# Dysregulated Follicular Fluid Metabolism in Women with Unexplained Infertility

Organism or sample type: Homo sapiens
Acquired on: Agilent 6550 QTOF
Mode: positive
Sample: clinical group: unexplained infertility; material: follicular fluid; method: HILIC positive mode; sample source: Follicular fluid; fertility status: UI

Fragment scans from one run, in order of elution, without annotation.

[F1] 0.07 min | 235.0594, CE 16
235.0605 ... 100
150.0895 ... 12
200.0710 ... 9
102.0778 ... 9
192.0489 ... 5

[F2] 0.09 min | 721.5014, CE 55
114.0909 ... 100
392.7565 ... 93
249.2296 ... 85
128.0902 ... 73
383.1368 ... 67
201.0180 ... 58
495.2527 ... 58
413.2957 ... 56
116.0695 ... 53
439.1966 ... 52
213.1351 ... 49
188.9446 ... 47
417.0217 ... 44
123.1117 ... 41
250.9835 ... 39
562.3688 ... 37
103.0937 ... 37
102.0919 ... 35
209.1117 ... 34
147.0796 ... 32
177.0422 ... 31
321.1353 ... 29

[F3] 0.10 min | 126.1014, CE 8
126.1016 ... 100
109.0370 ... 3

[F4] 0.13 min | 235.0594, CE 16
235.0590 ... 100
152.1173 ... 10
159.0466 ... 10
160.1297 ... 5
217.1052 ... 5
217.0420 ... 4
200.0466 ... 3

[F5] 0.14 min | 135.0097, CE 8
135.0090 ... 100
119.0141 ... 5
119.0344 ... 4
104.9979 ... 4
108.0142 ... 2
107.0156 ... 1

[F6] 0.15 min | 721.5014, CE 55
439.1970 ... 100
380.3119 ... 77
495.2575 ... 51
123.1155 ... 46
109.1016 ... 42
256.1020 ... 39
283.2599 ... 37
111.0898 ... 36
383.1464 ... 36
285.1800 ... 34
248.0908 ... 33
102.0666 ... 27
166.0949 ... 26
135.1148 ... 25
506.3403 ... 19
110.0965 ... 19
719.3572 ... 18
186.8249 ... 12
292.2922 ... 12
418.2743 ... 6
217.0163 ... 5

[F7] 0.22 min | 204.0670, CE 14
159.0443 ... 100
131.0140 ... 49
103.0200 ... 41
204.0676 ... 30
141.0356 ... 18
113.0027 ... 12
158.0609 ... 12
130.0310 ... 10
176.0730 ... 10
160.0483 ... 9
186.0533 ... 9
132.0160 ... 8
142.0351 ... 7
102.0881 ... 7
113.0688 ... 6
134.0239 ... 6
148.0404 ... 6
149.0248 ... 5
105.0014 ... 5
104.0173 ... 5
116.9987 ... 4
128.0523 ... 4

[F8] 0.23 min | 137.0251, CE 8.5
137.0245 ... 100
119.0150 ... 30
112.0844 ... 6
108.0135 ... 6
110.0606 ... 4
121.0874 ... 3
120.0091 ... 1

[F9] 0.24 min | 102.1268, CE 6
102.1264 ... 100
101.0705 ... 4
102.1025 ... 1

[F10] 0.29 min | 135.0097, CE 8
135.0100 ... 100
104.9980 ... 30
107.0129 ... 7
108.0169 ... 3
133.0734 ... 2
108.0460 ... 2
103.0217 ... 2

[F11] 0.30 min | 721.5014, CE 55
119.0852 ... 100
113.1034 ... 97
129.0525 ... 97
495.2649 ... 86
181.0355 ... 80
157.1033 ... 78
125.0942 ... 72
227.1256 ... 66
135.1148 ... 66
121.0606 ... 59
541.1910 ... 59
702.3469 ... 59
327.0714 ... 54
427.3902 ... 52
133.0862 ... 49
273.1636 ... 46
428.1205 ... 46
383.1392 ... 44
186.8249 ... 44
439.2037 ... 37
311.1888 ... 36
123.1155 ... 34

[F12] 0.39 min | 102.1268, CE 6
102.1270 ... 100
101.0705 ... 4
102.0994 ... 2
102.0532 ... 2

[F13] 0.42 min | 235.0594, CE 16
235.0591 ... 100
217.0466 ... 7
186.1844 ... 6
189.0401 ... 4
134.1127 ... 3
136.0515 ... 2

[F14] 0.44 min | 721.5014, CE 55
439.1959 ... 100
202.1107 ... 87
112.8954 ... 61
116.0704 ... 60
495.2669 ... 59
125.0944 ... 54
145.0936 ... 53
235.0614 ... 47
192.0622 ... 45
237.1216 ... 40
385.2625 ... 32
233.1502 ... 31
107.0866 ... 28
162.0848 ... 25
198.0777 ... 24
568.3611 ... 21
197.0724 ... 20
255.1438 ... 20
155.0775 ... 19
109.0945 ... 19
241.0146 ... 18
151.0000 ... 18

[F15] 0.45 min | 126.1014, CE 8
126.1015 ... 100
125.0687 ... 5
126.0758 ... 2
125.0942 ... 1

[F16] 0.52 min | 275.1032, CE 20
159.0444 ... 100
204.0665 ... 42
275.1032 ... 29
257.0943 ... 29
256.2635 ... 21
106.0839 ... 16
103.0196 ... 15
229.0995 ... 14
102.0887 ... 13
101.0679 ... 11
141.0347 ... 8
176.0738 ... 8
148.0404 ... 7
230.2434 ... 7
202.0880 ... 6
230.0834 ... 6
107.0872 ... 6
212.2353 ... 6
147.0467 ... 5
160.0416 ... 5
102.0563 ... 5
137.0658 ... 5

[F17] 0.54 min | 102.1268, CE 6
102.1265 ... 100
102.0453 ... 11
101.0740 ... 1

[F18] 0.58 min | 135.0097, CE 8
135.0100 ... 100
107.0131 ... 8
105.0005 ... 8
105.9991 ... 6
119.0147 ... 6
107.0786 ... 3
116.0216 ... 3
125.0945 ... 2
105.1192 ... 1

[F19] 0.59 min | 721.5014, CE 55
495.2578 ... 100
439.2069 ... 68
383.1394 ... 66
107.0860 ... 45
683.3572 ... 38
551.3091 ... 35
311.2936 ... 32
397.3044 ... 30
119.0839 ... 29
207.0370 ... 28
142.0431 ... 27
502.8430 ... 26
327.0775 ... 24
247.2070 ... 24
336.3252 ... 24
110.0971 ... 23
491.1593 ... 21
148.0162 ... 20
230.8595 ... 19
718.8251 ... 18
308.2989 ... 17
380.3146 ... 17

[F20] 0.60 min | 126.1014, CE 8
126.1017 ... 100
125.0739 ... 5
125.0942 ... 4

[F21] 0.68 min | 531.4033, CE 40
104.9991 ... 100
143.0154 ... 16
112.8949 ... 8
102.0889 ... 8
133.0824 ... 8
223.0825 ... 7
143.0813 ... 6
107.0780 ... 6
114.1249 ... 6
213.1613 ... 5
212.0379 ... 5
103.0725 ... 5
109.0987 ... 4
219.1199 ... 4
133.1001 ... 4
141.0609 ... 4
116.1041 ... 3
193.0838 ... 3
128.1052 ... 3
147.0800 ... 3
222.0848 ... 3
277.2077 ... 3

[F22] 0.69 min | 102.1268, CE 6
102.1264 ... 100
102.0888 ... 4
101.0705 ... 3

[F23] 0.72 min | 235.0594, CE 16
235.0593 ... 100
109.0982 ... 20
219.0115 ... 10
218.0529 ... 8
138.9510 ... 8
166.0941 ... 5
153.0957 ... 5
217.0574 ... 2

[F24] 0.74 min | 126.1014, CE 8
126.1013 ... 100
125.0780 ... 3
125.0941 ... 2
126.0533 ... 2
126.1397 ... 1

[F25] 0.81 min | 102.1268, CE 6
102.1267 ... 100

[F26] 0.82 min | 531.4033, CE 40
104.9994 ... 100
119.0840 ... 13
107.0856 ... 7
115.0184 ... 5
141.0912 ... 5
121.0644 ... 4
155.0792 ... 4
454.2332 ... 4
147.1142 ... 4
133.0861 ... 4
131.0136 ... 3
278.1536 ... 3
104.1075 ... 3
221.1349 ... 3
286.2682 ... 3
119.0688 ... 3
106.0030 ... 3
171.1073 ... 3
118.0856 ... 3
514.2442 ... 3
198.1249 ... 3
123.0537 ... 3

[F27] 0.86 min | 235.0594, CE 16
235.0580 ... 100
142.1217 ... 12
122.0667 ... 7
161.1361 ... 7
102.0884 ... 7
135.0055 ... 7
217.0516 ... 6
160.1307 ... 4
159.0825 ... 4
151.0728 ... 3

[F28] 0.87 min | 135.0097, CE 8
135.0097 ... 100
104.9984 ... 10
107.0129 ... 4
120.0818 ... 2
119.0120 ... 2
107.0864 ... 2
122.0741 ... 1

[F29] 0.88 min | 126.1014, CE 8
126.1016 ... 100
100.0751 ... 2

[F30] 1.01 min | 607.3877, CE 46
383.1375 ... 100
327.0763 ... 94
439.1986 ... 91
495.2663 ... 13
133.0989 ... 9
147.1156 ... 9
395.1919 ... 7
122.0659 ... 6
495.2188 ... 6
103.0195 ... 6
321.1276 ... 5
307.1045 ... 5
227.1151 ... 4
384.1357 ... 4
251.0480 ... 3
252.2648 ... 3
230.2434 ... 3
393.1774 ... 3
121.1009 ... 3
268.2928 ... 3
363.1641 ... 3
340.3482 ... 3

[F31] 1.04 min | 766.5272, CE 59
147.0784 ... 100
173.1280 ... 72
133.0824 ... 52
121.0629 ... 50
149.0932 ... 41
119.0825 ... 41
231.1339 ... 35
135.0784 ... 33
133.0421 ... 29
117.0517 ... 25
163.1094 ... 25
132.0917 ... 21
101.0706 ... 17
388.3860 ... 17
145.0977 ... 14
105.0692 ... 14
763.5149 ... 13
147.1138 ... 10
107.0488 ... 9
284.2633 ... 8
117.0932 ... 5
283.2593 ... 2

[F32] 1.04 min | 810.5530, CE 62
133.0829 ... 100
309.2751 ... 73
156.0748 ... 55
110.0935 ... 52
147.0791 ... 41
121.0644 ... 37
187.1487 ... 36
222.1463 ... 34
247.2065 ... 27
121.0989 ... 25
264.2685 ... 24
432.1992 ... 14
163.1095 ... 12
572.1813 ... 10
567.3599 ... 8

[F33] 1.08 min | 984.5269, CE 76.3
238.1095 ... 100
150.1027 ... 60

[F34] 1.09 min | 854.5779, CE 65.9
109.0989 ... 100
149.1270 ... 55
312.2589 ... 30
281.0460 ... 27
135.1148 ... 23
133.0862 ... 21
343.0124 ... 20
110.1022 ... 20
139.1112 ... 20
227.1938 ... 18
228.1239 ... 18
133.0987 ... 14
753.4739 ... 12
221.1082 ... 11
552.4852 ... 11
205.1870 ... 9
834.4743 ... 7
371.3295 ... 5

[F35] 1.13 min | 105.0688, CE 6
105.0681 ... 100
103.0518 ... 4

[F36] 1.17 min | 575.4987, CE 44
107.0833 ... 100
133.1018 ... 37
121.0607 ... 35
233.1854 ... 34
123.1116 ... 33
163.1094 ... 33
263.2344 ... 29
111.0787 ... 29
213.1295 ... 19
119.0838 ... 17
425.1708 ... 16
292.1994 ... 11
117.0932 ... 7
229.1983 ... 5
109.0987 ... 5
186.1258 ... 4

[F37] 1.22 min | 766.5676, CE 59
184.0714 ... 100
124.9990 ... 18
185.0765 ... 12
547.2102 ... 5
186.0774 ... 4
166.0591 ... 4

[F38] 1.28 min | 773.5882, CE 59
184.0715 ... 100
124.9979 ... 16
185.0746 ... 6

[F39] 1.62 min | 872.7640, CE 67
184.0706 ... 100
107.0819 ... 63
109.0994 ... 29
102.0898 ... 29
121.0992 ... 25
185.0726 ... 24
174.1381 ... 22
133.0999 ... 19
123.1132 ... 19
124.9998 ... 15
105.0676 ... 13
156.0835 ... 13
135.1148 ... 12
137.1293 ... 11
148.1222 ... 10
139.1112 ... 10
184.0505 ... 9
217.1805 ... 8
494.5834 ... 7
267.1532 ... 7
634.3807 ... 5
168.1410 ... 4

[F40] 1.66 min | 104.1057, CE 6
104.1057 ... 100
104.1471 ... 2

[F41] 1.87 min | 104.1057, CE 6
104.1057 ... 100
104.1438 ... 1

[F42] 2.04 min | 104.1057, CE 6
104.1060 ... 100
103.0513 ... 1

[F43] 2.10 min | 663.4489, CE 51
439.1992 ... 100
383.1374 ... 64
495.2622 ... 50
184.0707 ... 47
327.0760 ... 47
251.0439 ... 8
551.3250 ... 8
147.1138 ... 5
143.0783 ... 5
263.1383 ... 4
261.1141 ... 4
166.0633 ... 3
363.1693 ... 3
439.2751 ... 3
307.0986 ... 2
179.0856 ... 2
136.0594 ... 2

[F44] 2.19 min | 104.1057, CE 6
104.1053 ... 100

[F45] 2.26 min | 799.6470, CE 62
184.0716 ... 100
124.9985 ... 17
185.0739 ... 6
104.1054 ... 4
166.0613 ... 2

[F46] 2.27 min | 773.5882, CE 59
184.0713 ... 100
124.9984 ... 19
185.0744 ... 3
104.1053 ... 2

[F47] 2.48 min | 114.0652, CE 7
114.0646 ... 100
113.5786 ... 4
114.1014 ... 2
114.1982 ... 1

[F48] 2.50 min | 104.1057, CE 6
104.1059 ... 100

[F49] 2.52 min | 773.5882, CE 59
184.0717 ... 100
124.9984 ... 17
185.0749 ... 3
104.1054 ... 3

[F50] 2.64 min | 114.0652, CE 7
114.0651 ... 100
113.1072 ... 2

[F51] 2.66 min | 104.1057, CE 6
104.1055 ... 100
104.1288 ... 4
104.1679 ... 3

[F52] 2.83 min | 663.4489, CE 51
439.2000 ... 100
383.1371 ... 71
495.2635 ... 54
327.0764 ... 45
184.0701 ... 35
251.0431 ... 8
307.1003 ... 7
264.2614 ... 5
307.1412 ... 5
405.2362 ... 4
469.3772 ... 4
327.0415 ... 4
179.0810 ... 4
125.1295 ... 4
333.1266 ... 4
102.0889 ... 4
125.0942 ... 3
391.1651 ... 3
295.2428 ... 3
251.0619 ... 3
281.1530 ... 3
440.2001 ... 3

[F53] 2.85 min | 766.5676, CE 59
184.0713 ... 100
124.9977 ... 13
185.0748 ... 10
186.0749 ... 8
104.1054 ... 8
166.0587 ... 4
187.0795 ... 3
114.0642 ... 2

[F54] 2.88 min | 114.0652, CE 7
114.0651 ... 100
113.1031 ... 3

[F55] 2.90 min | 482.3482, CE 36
104.1055 ... 100
184.0714 ... 72
124.9987 ... 29
166.0607 ... 9
105.1091 ... 4
240.0977 ... 4
127.0840 ... 2
163.0148 ... 2

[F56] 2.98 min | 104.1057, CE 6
104.1055 ... 100

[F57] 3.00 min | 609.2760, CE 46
195.0635 ... 100
174.0889 ... 76
184.0711 ... 39
104.1050 ... 22
236.1266 ... 11
192.0986 ... 10
159.0664 ... 8
336.1529 ... 7
448.1909 ... 7
188.1048 ... 6
439.2053 ... 6
167.0690 ... 6
121.0984 ... 6
238.1206 ... 6
397.2099 ... 6
327.0722 ... 5
348.1545 ... 5
395.1902 ... 5
111.0435 ... 5
383.1357 ... 4
143.0659 ... 4
160.0731 ... 3

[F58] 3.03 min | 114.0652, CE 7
114.0649 ... 100
114.0876 ... 2
114.1242 ... 1
113.1066 ... 1

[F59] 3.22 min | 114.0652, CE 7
114.0652 ... 100
114.0999 ... 8
113.1065 ... 3
114.1280 ... 2
114.0203 ... 2

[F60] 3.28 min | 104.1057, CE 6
104.1052 ... 100
